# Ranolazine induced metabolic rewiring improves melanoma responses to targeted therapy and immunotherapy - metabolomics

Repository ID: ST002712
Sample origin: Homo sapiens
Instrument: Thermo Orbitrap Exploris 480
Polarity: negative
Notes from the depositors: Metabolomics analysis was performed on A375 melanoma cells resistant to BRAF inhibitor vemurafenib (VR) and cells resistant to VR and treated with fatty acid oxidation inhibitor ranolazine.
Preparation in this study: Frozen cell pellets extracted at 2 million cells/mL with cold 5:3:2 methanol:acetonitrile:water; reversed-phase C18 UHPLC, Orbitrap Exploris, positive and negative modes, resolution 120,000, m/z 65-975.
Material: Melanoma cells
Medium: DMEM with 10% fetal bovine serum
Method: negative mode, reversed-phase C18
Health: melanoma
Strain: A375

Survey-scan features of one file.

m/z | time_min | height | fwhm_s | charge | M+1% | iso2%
530.701 | 0.64 | 1.1e6 | 1 | - | - | -
162.842 | 0.64 | 1.0e6 | 1 | - | - | -
150.887 | 0.65 | 1.1e7 | 1 | - | - | -
444.674 | 0.65 | 5.6e6 | 1 | - | - | -
384.718 | 0.65 | 4.5e6 | 1 | - | - | -
386.715 | 0.65 | 4.3e6 | 1 | - | - | -
446.671 | 0.65 | 3.6e6 | 1 | - | - | -
388.760 | 0.65 | 3.2e6 | 1 | - | - | -
586.615 | 0.65 | 2.4e6 | 1 | - | - | -
440.680 | 0.65 | 2.3e6 | 1 | - | - | -
386.763 | 0.65 | 2.2e6 | 1 | - | - | -
468.701 | 0.65 | 2.2e6 | 1 | - | - | -
390.757 | 0.65 | 2.0e6 | 1 | - | - | -
644.573 | 0.65 | 1.9e6 | 1 | - | - | -
526.659 | 0.65 | 1.9e6 | 1 | 1 | 50 | 106
382.721 | 0.65 | 1.9e6 | 1 | - | - | -
236.866 | 0.65 | 1.9e6 | 2 | - | - | -
470.697 | 0.65 | 1.8e6 | 1 | - | - | -
584.618 | 0.65 | 1.8e6 | 1 | - | - | -
762.487 | 0.65 | 1.1e6 | 1 | - | - | -
513.647 | 0.65 | 1.1e6 | 1 | - | - | -
499.676 | 0.65 | 1.1e6 | 1 | - | - | -
602.582 | 0.65 | 1.0e6 | 1 | - | - | -
504.677 | 0.65 | 9.3e5 | 1 | - | - | -
408.745 | 0.65 | 9.1e5 | 1 | - | - | -
530.653 | 0.65 | 8.7e5 | 1 | - | - | -
497.678 | 0.65 | 8.4e5 | 1 | - | - | -
92.928 | 0.65 | 1.1e8 | 2 | - | - | -
268.801 | 0.65 | 3.1e7 | 1 | - | - | -
270.798 | 0.65 | 2.0e7 | 1 | - | - | -
266.804 | 0.65 | 1.9e7 | 1 | - | - | -
152.884 | 0.65 | 1.1e7 | 1 | - | - | -
210.842 | 0.65 | 1.0e7 | 1 | - | - | -
326.760 | 0.65 | 8.3e6 | 1 | - | - | -
208.845 | 0.65 | 7.2e6 | 1 | - | - | -
502.633 | 0.65 | 6.2e6 | 1 | - | - | -
328.757 | 0.65 | 5.8e6 | 1 | - | - | -
272.795 | 0.65 | 5.7e6 | 1 | - | - | -
500.636 | 0.65 | 5.6e6 | 1 | - | - | -
504.630 | 0.65 | 5.2e6 | 1 | - | - | -
442.677 | 0.65 | 5.2e6 | 1 | - | - | -
560.591 | 0.65 | 4.9e6 | 1 | - | - | -
212.839 | 0.65 | 4.8e6 | 1 | - | - | -
154.881 | 0.65 | 4.3e6 | 1 | - | - | -
324.763 | 0.65 | 4.1e6 | 1 | - | - | -
562.588 | 0.65 | 4.0e6 | 1 | - | - | -
558.594 | 0.65 | 3.3e6 | 1 | - | - | -
794.423 | 0.65 | 2.7e6 | 1 | - | - | -
620.547 | 0.65 | 2.6e6 | 1 | - | - | -
330.754 | 0.65 | 2.5e6 | 1 | - | - | -
284.775 | 0.65 | 2.3e6 | 1 | - | - | -
564.585 | 0.65 | 2.2e6 | 1 | - | - | -
618.550 | 0.65 | 2.2e6 | 1 | - | - | -
388.712 | 0.65 | 2.1e6 | 1 | - | - | -
352.783 | 0.65 | 2.1e6 | 2 | - | - | -
506.627 | 0.65 | 2.1e6 | 1 | - | - | -
646.571 | 0.65 | 1.6e6 | 1 | - | - | -
286.772 | 0.65 | 1.6e6 | 1 | - | - | -
410.742 | 0.65 | 1.6e6 | 1 | - | - | -
350.786 | 0.65 | 1.6e6 | 2 | - | - | -
294.825 | 0.65 | 1.5e6 | 2 | - | - | -
448.668 | 0.65 | 1.5e6 | 1 | - | - | -
576.565 | 0.65 | 1.4e6 | 1 | - | - | -
282.778 | 0.65 | 1.2e6 | 1 | - | - | -
354.780 | 0.65 | 1.1e6 | 1 | - | - | -
227.401 | 0.65 | 1.1e6 | 5 | - | - | -
214.836 | 0.65 | 1.0e6 | 1 | - | - | -
274.792 | 0.65 | 1.0e6 | 1 | - | - | -
466.703 | 0.65 | 1.0e6 | 1 | - | - | -
108.902 | 0.65 | 1.0e6 | 1 | - | - | -
110.899 | 0.65 | 7.8e5 | 1 | - | - | -
94.925 | 0.66 | 7.0e7 | 1 | - | - | -
116.972 | 0.66 | 7.7e6 | 1 | - | - | -
278.830 | 0.66 | 2.2e6 | 1 | - | - | -
350.804 | 0.66 | 1.7e6 | 1 | - | - | -
276.833 | 0.66 | 1.6e6 | 1 | - | - | -
118.970 | 0.66 | 6.6e6 | 1 | - | - | -
292.845 | 0.66 | 4.6e6 | 1 | - | - | -
314.893 | 0.66 | 4.5e6 | 1 | - | - | -
316.890 | 0.66 | 4.2e6 | 1 | - | - | -
290.848 | 0.66 | 4.0e6 | 1 | - | - | -
374.848 | 0.66 | 2.4e6 | 1 | - | - | -
89.024 | 0.66 | 2.4e6 | 2 | - | - | -
215.033 | 0.66 | 2.2e6 | 3 | - | - | -
294.842 | 0.66 | 2.2e6 | 1 | - | - | -
300.877 | 0.66 | 1.9e6 | 1 | - | - | -
234.887 | 0.66 | 1.8e6 | 1 | - | - | -
372.851 | 0.66 | 1.7e6 | 1 | - | - | -
302.874 | 0.66 | 1.7e6 | 1 | - | - | -
232.890 | 0.66 | 1.5e6 | 1 | - | - | -
318.887 | 0.66 | 1.3e6 | 1 | - | - | -
316.872 | 0.66 | 9.3e5 | 1 | - | - | -
280.827 | 0.66 | 8.7e5 | 1 | - | - | -
220.871 | 0.66 | 8.4e5 | 1 | - | - | -
218.874 | 0.66 | 7.6e5 | 1 | - | - | -
102.957 | 0.66 | 7.2e6 | 2 | - | - | -
338.937 | 0.66 | 4.6e6 | 2 | - | - | -
306.077 | 0.66 | 3.6e6 | 1 | 1 | 9 | -
420.940 | 0.66 | 3.3e6 | 2 | 1 | 7 | 57
340.934 | 0.66 | 3.3e6 | 1 | - | - | -
256.934 | 0.66 | 2.9e6 | 1 | - | - | -
396.896 | 0.66 | 2.6e6 | 1 | - | - | -
104.954 | 0.66 | 2.4e6 | 2 | - | - | -
398.893 | 0.66 | 2.2e6 | 1 | - | - | -
324.922 | 0.66 | 2.1e6 | 2 | - | - | -
282.976 | 0.66 | 1.9e6 | 3 | - | - | -
198.976 | 0.66 | 1.9e6 | 3 | - | - | -
258.931 | 0.66 | 1.8e6 | 1 | - | - | -
406.925 | 0.66 | 1.7e6 | 2 | - | - | -
258.913 | 0.66 | 1.5e6 | 2 | - | - | -
328.059 | 0.66 | 1.3e6 | 1 | - | - | -
242.918 | 0.66 | 1.2e6 | 1 | - | - | -
326.919 | 0.66 | 1.2e6 | 2 | - | - | -
340.916 | 0.66 | 1.2e6 | 1 | - | - | -
480.896 | 0.66 | 1.1e6 | 1 | - | - | -
560.902 | 0.66 | 9.9e5 | 1 | - | - | -
408.922 | 0.66 | 9.3e5 | 2 | - | - | -
562.899 | 0.66 | 9.1e5 | 1 | - | - | -
362.982 | 0.67 | 7.0e6 | 3 | 1 | 9 | 36
280.979 | 0.67 | 6.3e6 | 3 | - | - | -
348.966 | 0.67 | 3.0e6 | 3 | - | - | -
178.973 | 0.67 | 2.5e6 | 4 | - | - | -
266.963 | 0.67 | 2.5e6 | 3 | - | - | -
430.969 | 0.67 | 2.3e6 | 3 | 1 | 12 | -
502.944 | 0.67 | 1.8e6 | 2 | 1 | 10 | 63
112.986 | 0.67 | 1.7e6 | 1 | - | - | -
260.976 | 0.67 | 1.3e6 | 4 | - | - | -
181.072 | 0.67 | 1.3e6 | 1 | - | - | -
584.947 | 0.67 | 1.1e6 | 3 | - | - | -
488.928 | 0.67 | 1.1e6 | 2 | - | - | -
350.963 | 0.67 | 9.4e5 | 3 | - | - | -
164.957 | 0.67 | 9.1e5 | 3 | - | - | -
422.920 | 0.67 | 8.3e5 | 2 | - | - | -
87.009 | 0.67 | 8.2e5 | 1 | - | - | -
570.931 | 0.67 | 7.9e5 | 2 | - | - | -
334.951 | 0.67 | 7.8e5 | 3 | - | - | -
282.958 | 0.67 | 2.3e6 | 4 | - | - | -
666.950 | 0.67 | 8.1e5 | 2 | - | - | -
662.102 | 0.68 | 8.2e5 | 1 | - | - | -
142.020 | 0.69 | 2.8e6 | 2 | - | - | -
218.103 | 0.69 | 4.3e6 | 1 | - | - | -
212.090 | 0.69 | 3.0e6 | 1 | - | - | -
102.957 | 0.69 | 2.9e6 | 2 | - | - | -
130.087 | 0.69 | 2.4e6 | 1 | - | - | -
326.111 | 0.69 | 2.3e6 | 1 | 1 | 12 | -
180.067 | 0.69 | 2.2e6 | 1 | - | - | -
198.075 | 0.69 | 1.9e6 | 1 | - | - | -
300.107 | 0.69 | 1.4e6 | 1 | - | - | -
134.047 | 0.69 | 1.4e6 | 1 | - | - | -
302.066 | 0.69 | 1.4e6 | 1 | - | - | -
116.072 | 0.69 | 1.3e6 | 1 | - | - | -
188.046 | 0.69 | 1.0e6 | 1 | - | - | -
266.090 | 0.69 | 8.0e5 | 1 | - | - | -
376.097 | 0.69 | 7.6e5 | 1 | - | - | -
312.095 | 0.69 | 7.5e5 | 1 | - | - | -
444.985 | 0.70 | 5.8e6 | 3 | - | - | -
526.988 | 0.70 | 4.1e6 | 4 | 1 | 14 | 32
608.991 | 0.70 | 2.8e6 | 3 | 1 | 21 | 30
512.972 | 0.70 | 2.0e6 | 3 | - | - | -
690.994 | 0.70 | 1.8e6 | 3 | 1 | 23 | 24
364.961 | 0.70 | 1.8e6 | 4 | - | - | -
446.982 | 0.70 | 1.6e6 | 4 | 1 | 13 | -
594.975 | 0.70 | 1.4e6 | 3 | 1 | 18 | 30
446.964 | 0.70 | 1.4e6 | 4 | 1 | 10 | -
263.097 | 0.70 | 1.2e6 | 1 | - | - | -
676.978 | 0.70 | 1.1e6 | 2 | 1 | 17 | 27
432.966 | 0.70 | 8.1e5 | 4 | - | - | -
141.017 | 0.70 | 9.0e7 | 3 | - | - | -
610.970 | 0.70 | 7.4e5 | 3 | - | - | -
127.001 | 0.70 | 2.2e7 | 8 | 1 | 3 | 1
551.032 | 0.70 | 1.5e7 | 4 | 1 | 16 | 4
373.010 | 0.70 | 1.3e7 | 6 | - | - | -
291.007 | 0.70 | 1.1e7 | 8 | 1 | 9 | 2
455.014 | 0.70 | 9.2e6 | 5 | - | - | -
619.020 | 0.70 | 4.7e6 | 3 | 1 | 21 | -
358.995 | 0.70 | 2.4e6 | 6 | 1 | 10 | -
112.986 | 0.70 | 2.3e6 | 8 | - | - | -
649.010 | 0.70 | 1.6e6 | 6 | 1 | 24 | 12
605.004 | 0.70 | 1.4e6 | 3 | - | - | -
224.023 | 0.70 | 1.1e6 | 7 | 1 | 20 | -
634.994 | 0.70 | 9.5e5 | 5 | - | - | -
227.399 | 0.70 | 8.7e5 | 7 | - | - | -
528.967 | 0.70 | 8.7e5 | 5 | - | - | -
388.984 | 0.70 | 7.8e5 | 8 | - | - | -
633.035 | 0.71 | 8.6e6 | 3 | 1 | 21 | 5
537.017 | 0.71 | 7.2e6 | 4 | 1 | 15 | 3
209.004 | 0.71 | 3.8e6 | 8 | 1 | 7 | -
701.023 | 0.71 | 2.8e6 | 3 | 1 | 23 | 6
440.998 | 0.71 | 2.4e6 | 3 | - | - | -
276.992 | 0.71 | 1.9e6 | 6 | 1 | 8 | -
797.041 | 0.71 | 1.3e6 | 3 | 1 | 26 | -
687.007 | 0.71 | 9.0e5 | 2 | - | - | -
783.026 | 0.71 | 8.7e5 | 2 | 1 | 25 | -
470.988 | 0.71 | 7.7e5 | 7 | - | - | -
715.039 | 0.71 | 5.2e6 | 3 | 1 | 20 | 6
731.013 | 0.71 | 1.1e6 | 3 | 1 | 18 | -
552.991 | 0.71 | 1.1e6 | 3 | - | - | -
305.023 | 0.72 | 3.3e7 | 8 | 1 | 9 | 2
387.026 | 0.72 | 3.2e7 | 6 | 1 | 11 | 2
469.029 | 0.72 | 2.2e7 | 5 | 1 | 13 | 3
223.020 | 0.72 | 1.5e7 | 6 | - | - | -
142.020 | 0.72 | 3.8e6 | 5 | - | - | -
567.006 | 0.72 | 2.1e6 | 5 | 1 | 15 | -
403.000 | 0.72 | 1.8e6 | 6 | - | - | -
523.001 | 0.72 | 1.7e6 | 5 | 1 | 22 | -
374.014 | 0.72 | 1.2e6 | 6 | 1 | 24 | -
456.017 | 0.72 | 1.1e6 | 6 | 1 | 26 | -
320.997 | 0.72 | 1.0e6 | 8 | - | - | -
157.123 | 0.72 | 8.1e5 | 17 | - | - | -
143.021 | 0.72 | 8.0e5 | 8 | - | - | -
485.003 | 0.72 | 2.0e6 | 7 | - | - | -
116.973 | 0.73 | 3.6e6 | 3 | - | - | -
903.006 | 0.74 | 7.9e5 | 5 | - | - | -
427.019 | 0.76 | 4.0e6 | 6 | 1 | 10 | -
345.016 | 0.76 | 5.6e6 | 8 | 1 | 9 | -
509.022 | 0.76 | 2.6e6 | 6 | 1 | 13 | -
656.997 | 0.76 | 2.3e6 | 6 | 1 | 18 | -
739.000 | 0.76 | 1.8e6 | 6 | - | - | -
331.000 | 0.76 | 1.7e6 | 10 | - | - | -
413.003 | 0.76 | 1.4e6 | 8 | 1 | 13 | -
560.978 | 0.76 | 1.4e6 | 7 | - | - | -
113.022 | 0.76 | 1.2e6 | 6 | - | - | -
821.003 | 0.76 | 1.2e6 | 6 | 1 | 20 | -
724.984 | 0.76 | 8.7e5 | 6 | - | - | -
591.025 | 0.76 | 7.8e5 | 6 | - | - | -
574.994 | 0.77 | 3.4e6 | 6 | 1 | 14 | -
642.981 | 0.77 | 1.2e6 | 6 | 1 | 19 | -
495.006 | 0.77 | 9.7e5 | 7 | 1 | 12 | -
762.961 | 0.77 | 8.0e5 | 4 | - | - | -
99.006 | 0.77 | 4.5e6 | 2 | - | - | -
142.020 | 0.77 | 3.0e6 | 1 | - | - | -
614.986 | 0.78 | 1.0e6 | 6 | - | - | -
99.006 | 0.79 | 4.5e6 | 4 | 1 | 3 | -
181.009 | 0.79 | 4.2e6 | 7 | 1 | 5 | -
263.013 | 0.79 | 3.4e6 | 8 | - | - | -
142.020 | 0.79 | 3.0e6 | 4 | - | - | -
492.991 | 0.79 | 2.5e6 | 6 | - | - | -
478.975 | 0.79 | 1.2e6 | 7 | - | - | -
680.958 | 0.79 | 9.9e5 | 5 | - | - | -
410.987 | 0.81 | 2.6e6 | 8 | - | - | -
328.984 | 0.81 | 2.0e6 | 10 | - | - | -
396.972 | 0.81 | 1.3e6 | 9 | - | - | -
166.994 | 0.81 | 8.9e5 | 11 | - | - | -
248.997 | 0.81 | 8.6e5 | 12 | - | - | -
598.955 | 0.81 | 7.9e5 | 5 | 1 | 49 | -
532.983 | 0.81 | 1.1e6 | 6 | - | - | -
450.980 | 0.82 | 9.5e5 | 9 | 1 | 12 | -
368.977 | 0.83 | 8.4e5 | 11 | - | - | -
314.969 | 0.84 | 7.7e5 | 14 | 1 | 9 | -
141.017 | 0.84 | 3.5e7 | 4 | - | - | -
246.981 | 0.86 | 2.4e6 | 11 | - | - | -
112.986 | 0.87 | 1.2e6 | 5 | - | - | -
286.974 | 0.87 | 8.6e5 | 12 | 1 | 8 | -
83.025 | 0.88 | 2.5e6 | 6 | - | - | -
204.971 | 0.88 | 1.1e6 | 11 | - | - | -
232.966 | 0.88 | 9.3e5 | 15 | 1 | 7 | -
96.970 | 0.88 | 7.8e5 | 3 | - | - | -
127.001 | 0.90 | 6.5e6 | 3 | - | - | -
223.020 | 0.91 | 1.8e6 | 1 | - | - | -
96.970 | 0.91 | 8.1e5 | 4 | - | - | -
127.001 | 0.95 | 5.4e6 | 6 | - | - | -
127.001 | 0.96 | 6.1e6 | 1 | - | - | -
83.025 | 0.96 | 2.7e6 | 4 | - | - | -
141.017 | 0.96 | 2.0e7 | 5 | - | - | -
141.017 | 1.04 | 1.5e7 | 4 | - | - | -
127.001 | 1.05 | 4.3e6 | 3 | - | - | -
83.025 | 1.09 | 2.1e6 | 2 | - | - | -
157.123 | 1.10 | 7.7e5 | 9 | - | - | -
99.006 | 1.11 | 8.4e5 | 2 | - | - | -
141.017 | 1.12 | 1.1e7 | 1 | - | - | -
127.001 | 1.12 | 3.9e6 | 9 | - | - | -
141.017 | 1.13 | 1.0e7 | 2 | - | - | -
83.025 | 1.13 | 1.9e6 | 1 | - | - | -
83.025 | 1.15 | 2.1e6 | 2 | - | - | -
83.025 | 1.19 | 1.9e6 | 3 | - | - | -
83.025 | 1.20 | 2.0e6 | 1 | - | - | -
83.025 | 1.22 | 2.1e6 | 1 | - | - | -
141.017 | 1.23 | 8.1e6 | 2 | - | - | -
83.025 | 1.23 | 2.2e6 | 3 | - | - | -
141.017 | 1.32 | 6.4e6 | 4 | - | - | -
127.001 | 1.32 | 2.4e6 | 2 | - | - | -
127.001 | 1.34 | 2.2e6 | 2 | - | - | -
83.025 | 1.34 | 1.9e6 | 2 | - | - | -
141.017 | 1.38 | 5.3e6 | 3 | - | - | -
83.025 | 1.39 | 2.0e6 | 2 | - | - | -
141.017 | 1.42 | 4.8e6 | 5 | - | - | -
83.025 | 1.42 | 1.9e6 | 1 | - | - | -
141.017 | 1.43 | 5.1e6 | 1 | - | - | -
83.025 | 1.43 | 2.1e6 | 4 | - | - | -
127.001 | 1.43 | 2.0e6 | 3 | - | - | -
83.025 | 1.49 | 2.0e6 | 2 | - | - | -
141.017 | 1.50 | 3.5e6 | 2 | - | - | -
83.025 | 1.50 | 1.7e6 | 2 | - | - | -
83.025 | 1.54 | 2.1e6 | 1 | - | - | -
116.929 | 1.54 | 8.9e5 | 25 | - | - | -
83.025 | 1.55 | 1.9e6 | 2 | - | - | -
234.976 | 1.58 | 9.7e5 | 11 | - | - | -
127.001 | 1.60 | 1.5e6 | 2 | - | - | -
235.974 | 1.60 | 7.6e5 | 48 | 1 | 7 | 2
83.025 | 1.61 | 2.1e6 | 4 | - | - | -
234.976 | 1.61 | 1.0e6 | 3 | - | - | -
141.017 | 1.62 | 3.5e6 | 1 | - | - | -
83.025 | 1.64 | 2.0e6 | 2 | - | - | -
141.017 | 1.65 | 3.1e6 | 1 | - | - | -
234.976 | 1.66 | 8.2e5 | 10 | - | - | -
83.025 | 1.68 | 2.0e6 | 3 | - | - | -
127.001 | 1.68 | 1.6e6 | 4 | - | - | -
116.929 | 1.70 | 8.7e5 | 7 | - | - | -
141.017 | 1.72 | 3.8e6 | 5 | - | - | -
127.001 | 1.74 | 1.6e6 | 4 | - | - | -
141.017 | 1.75 | 3.6e6 | 2 | - | - | -
203.083 | 1.77 | 2.8e6 | 1 | 1 | 13 | -
261.134 | 1.79 | 1.1e6 | 1 | 1 | 11 | -
273.134 | 1.79 | 8.2e5 | 2 | 1 | 14 | -
157.087 | 1.79 | 9.0e5 | 2 | 1 | 7 | -
289.129 | 1.79 | 7.5e5 | 2 | 1 | 15 | -
224.919 | 1.80 | 1.4e6 | 1 | 1 | 6 | 60
221.082 | 1.80 | 1.2e6 | 1 | 1 | 16 | -
215.129 | 1.80 | 7.7e5 | 2 | 1 | 14 | -
257.140 | 1.82 | 9.0e5 | 2 | 1 | 14 | -
157.123 | 1.82 | 9.4e5 | 36 | 1 | 12 | -
171.103 | 1.83 | 3.3e6 | 2 | 1 | 10 | -
248.080 | 1.83 | 1.7e6 | 2 | 2 | 21 | -
185.118 | 1.83 | 1.0e6 | 2 | 1 | 12 | -
83.025 | 1.83 | 2.5e6 | 6 | - | - | -
331.140 | 1.84 | 1.7e6 | 2 | 1 | 15 | -
317.124 | 1.84 | 1.2e6 | 3 | 1 | 16 | -
271.119 | 1.84 | 8.3e5 | 3 | 1 | 16 | -
329.161 | 1.85 | 8.8e5 | 2 | 1 | 16 | -
299.045 | 1.85 | 2.2e6 | 4 | 1 | 5 | 10
299.099 | 1.86 | 9.0e6 | 6 | - | - | -
514.673 | 1.86 | 1.0e6 | 2 | 2 | 45 | -
221.067 | 1.86 | 7.8e5 | 6 | - | - | -
141.017 | 1.86 | 6.7e6 | 15 | - | - | -
127.001 | 1.86 | 3.0e6 | 9 | - | - | -
300.098 | 1.86 | 7.9e5 | 5 | 1 | 22 | -
112.986 | 1.87 | 1.5e6 | 12 | 1 | 4 | -
157.123 | 1.87 | 1.1e6 | 5 | - | - | -
285.083 | 1.87 | 8.0e6 | 5 | 1 | 7 | 8
239.078 | 1.88 | 2.4e7 | 6 | 1 | 7 | 7
275.054 | 1.88 | 1.0e6 | 6 | 1 | 8 | 37
240.077 | 1.88 | 2.4e6 | 6 | - | - | -
315.145 | 1.91 | 9.0e5 | 4 | 1 | 18 | -
242.176 | 1.92 | 3.8e6 | 2 | 1 | 14 | -
315.181 | 1.92 | 7.6e5 | 2 | 1 | 18 | -
619.289 | 1.92 | 1.5e6 | 1 | 1 | 35 | -
297.153 | 1.93 | 6.8e6 | 2 | 1 | 17 | 5
265.148 | 1.93 | 1.5e7 | 1 | 1 | 13 | 5
83.025 | 1.94 | 1.8e6 | 3 | - | - | -
237.098 | 1.95 | 1.1e6 | 9 | - | - | -
221.121 | 1.95 | 1.2e7 | 10 | 1 | 11 | 1
207.106 | 1.95 | 1.7e6 | 9 | 1 | 9 | -
239.067 | 1.95 | 1.5e6 | 1 | 1 | 13 | -
311.169 | 1.96 | 1.9e7 | 2 | 1 | 17 | 5
309.174 | 1.96 | 2.2e6 | 2 | 1 | 18 | -
353.200 | 1.97 | 1.4e6 | 2 | 1 | 16 | -
325.184 | 1.98 | 1.9e7 | 2 | 1 | 19 | 4
293.179 | 1.98 | 4.2e6 | 2 | 1 | 14 | 4
283.264 | 2.00 | 1.3e6 | 29 | - | - | -
213.150 | 2.00 | 2.3e6 | 2 | 1 | 14 | -
599.320 | 2.01 | 9.3e6 | 1 | 1 | 29 | 7
339.200 | 2.01 | 1.7e7 | 2 | 1 | 20 | 5
697.342 | 2.01 | 1.6e6 | 1 | 1 | 48 | -
307.195 | 2.01 | 1.1e6 | 2 | - | - | -
443.142 | 2.01 | 7.6e5 | 8 | - | - | -
417.155 | 2.01 | 6.1e8 | 2 | 1 | 25 | 3
403.140 | 2.01 | 1.8e8 | 2 | 1 | 23 | 3
393.111 | 2.01 | 3.3e7 | 2 | 1 | 23 | 33
116.929 | 2.01 | 7.0e6 | 6 | - | - | -
227.399 | 2.01 | 2.7e6 | 1 | - | - | -
337.206 | 2.01 | 2.3e6 | 1 | - | - | -
104.289 | 2.01 | 2.0e6 | 2 | - | - | -
453.271 | 2.01 | 1.9e6 | 4 | 1 | 21 | -
524.299 | 2.01 | 1.9e6 | 2 | 1 | 34 | -
715.276 | 2.01 | 1.9e6 | 1 | 1 | 49 | -
400.140 | 2.01 | 1.5e6 | 2 | 1 | 23 | -
775.298 | 2.01 | 1.3e6 | 2 | 1 | 55 | -
199.134 | 2.01 | 1.0e6 | 2 | - | - | -
571.292 | 2.01 | 7.6e5 | 1 | - | - | -
418.174 | 2.01 | 7.5e5 | 2 | - | - | -
202.079 | 2.02 | 4.7e6 | 2 | 1 | 17 | -
420.130 | 2.02 | 4.5e6 | 2 | 1 | 23 | -
748.529 | 2.02 | 9.4e5 | 2 | - | - | -
227.401 | 2.02 | 1.8e6 | 2 | - | - | -
381.232 | 2.02 | 1.1e6 | 1 | - | - | -
473.283 | 2.03 | 2.1e6 | 1 | 1 | 44 | -
321.211 | 2.03 | 9.8e5 | 1 | - | - | -
293.176 | 2.04 | 3.0e6 | 1 | 1 | 18 | -
343.213 | 2.04 | 1.4e6 | 2 | 1 | 25 | -
429.180 | 2.04 | 8.2e5 | 13 | - | - | -
141.017 | 2.05 | 3.9e6 | 2 | - | - | -
134.895 | 2.05 | 1.3e6 | 1 | - | - | -
419.151 | 2.05 | 9.9e5 | 13 | - | - | -
834.529 | 2.06 | 1.1e6 | 10 | - | - | -
134.895 | 2.08 | 1.7e6 | 4 | - | - | -
141.017 | 2.08 | 3.4e6 | 1 | - | - | -
143.108 | 2.08 | 2.2e6 | 2 | 1 | 7 | -
788.545 | 2.09 | 3.7e6 | 11 | 1 | 47 | -
786.529 | 2.09 | 2.2e6 | 11 | 1 | 46 | -
760.513 | 2.09 | 2.1e6 | 11 | 1 | 46 | -
